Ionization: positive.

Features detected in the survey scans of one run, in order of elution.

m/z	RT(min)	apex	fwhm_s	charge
101.966	18.23	6.1e0	5	-
328.321	18.23	2.0e0	4	-
596.628	18.24	2.0e0	5	-
102.014	18.26	5.1e0	7	-
404.785	18.27	6.1e0	4	-
116.976	18.27	4.9e0	4	-
584.166	18.27	2.0e0	4	-
304.901	18.28	2.1e1	6	-
288.892	18.29	8.1e0	4	-
295.861	18.29	5.1e0	5	-
142.842	18.29	5.1e0	3	-
146.983	18.29	4.9e0	5	-
139.025	18.30	5.1e0	7	-
364.789	18.30	4.1e0	4	-
131.934	18.31	9.1e0	8	-
281.056	18.31	3.0e0	4	-
303.900	18.32	1.6e1	4	-
195.914	18.32	6.1e0	4	-
124.965	18.32	6.1e0	6	-
163.944	18.33	9.1e0	4	-
126.959	18.33	8.1e0	6	-
112.019	18.33	5.1e0	4	-
118.947	18.33	1.1e1	4	-
110.523	18.33	9.1e0	5	-
480.730	18.33	7.1e0	5	-
100.936	18.33	6.1e0	8	-
139.020	18.34	6.1e0	5	-
100.955	18.34	4.1e0	3	-
101.967	18.35	7.1e0	5	-
416.771	18.35	2.0e0	4	-
117.935	18.36	2.0e1	4	-
107.958	18.36	7.1e0	5	-
160.963	18.36	4.1e0	6	-
140.994	18.37	1.1e1	5	-
135.950	18.38	8.1e0	3	-
115.970	18.39	1.5e1	8	-
138.975	18.39	7.1e0	4	-
108.968	18.39	5.1e0	5	-
111.022	18.41	1.6e1	5	-
225.878	18.41	4.1e0	3	-
